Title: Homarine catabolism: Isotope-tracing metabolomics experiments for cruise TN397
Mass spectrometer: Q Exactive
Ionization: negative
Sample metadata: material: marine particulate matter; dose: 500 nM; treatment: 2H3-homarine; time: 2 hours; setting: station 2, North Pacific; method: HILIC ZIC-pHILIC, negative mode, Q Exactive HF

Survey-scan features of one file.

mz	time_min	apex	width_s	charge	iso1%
189.0413	24.67	6.1e4	70	-	-
195.0519	24.67	5.7e4	34	-	-
213.0727	24.67	5.3e4	12	-	-
76.9902	24.69	5.4e5	14	-	-
85.0032	24.69	4.3e5	35	-	-
71.0127	24.69	1.6e5	77	-	-
141.0006	24.69	6.6e4	68	-	-
232.0840	24.69	5.7e4	56	-	-
172.0510	24.69	4.5e4	17	-	-
61.0088	24.70	1.3e5	7	-	-
80.0004	24.70	4.6e4	22	-	-
156.9424	24.70	4.5e4	7	-	-
191.0933	24.72	4.8e4	14	-	-
81.0447	24.73	5.2e5	23	-	-
94.0287	24.73	3.6e5	81	-	-
138.0300	24.73	3.4e5	77	-	-
102.0186	24.73	2.0e5	59	-	-
135.0191	24.73	1.8e5	63	-	-
85.0396	24.73	1.8e5	62	-	-
135.9817	24.73	5.0e4	14	-	-
171.0405	24.73	4.9e4	37	-	-
61.0043	24.75	9.9e4	19	-	-
221.0678	24.75	6.6e4	11	-	-
218.0681	24.75	5.7e4	34	-	-
98.0430	24.75	5.3e4	13	-	-
93.0083	24.76	5.1e5	15	-	-
127.0503	24.76	3.4e5	80	-	-
84.0079	24.76	3.4e5	76	-	-
94.0036	24.76	2.5e5	50	-	-
133.0510	24.76	2.1e5	29	-	-
112.0394	24.76	2.1e5	82	-	-
109.0033	24.76	1.2e5	33	-	-
84.0210	24.76	5.6e4	11	-	-
132.0293	24.76	5.5e4	34	-	-
109.0145	24.76	5.5e4	64	-	-
80.0242	24.76	5.4e4	19	-	-
82.0162	24.76	5.4e4	11	-	-
220.0838	24.76	4.9e4	18	-	-
208.9495	24.76	4.9e4	13	-	-
129.0296	24.78	2.7e5	76	-	-
115.0139	24.78	1.9e5	73	-	-
126.0663	24.78	5.5e4	12	-	-
159.0406	24.80	4.8e4	12	-	-
186.0779	24.80	4.6e4	19	-	-
207.0884	24.80	4.6e4	18	-	-
101.9822	24.80	4.4e4	12	-	-
157.0611	24.81	4.8e4	23	-	-
199.0622	24.81	4.6e4	7	-	-
125.0711	24.83	6.0e4	81	-	-
131.0354	24.84	2.0e5	9	-	-
122.0431	24.84	5.1e4	44	-	-
73.0283	24.86	2.2e5	601	-	-
206.0679	24.86	5.2e4	9	-	-
115.0026	24.87	4.5e4	20	-	-
126.0187	24.89	1.2e5	50	-	-
115.0503	24.89	1.2e5	74	-	-
192.0410	24.89	4.8e4	7	-	-
61.9961	24.90	4.9e5	9	-	-
97.0032	24.90	2.0e5	62	-	-
127.0139	24.90	1.4e5	16	-	-
151.0142	24.90	5.4e4	8	-	-
165.0299	24.90	5.4e4	74	-	-
90.0185	24.92	6.3e4	23	-	-
99.9879	24.92	5.4e4	43	-	-
117.0182	24.93	1.1e5	6	-	-
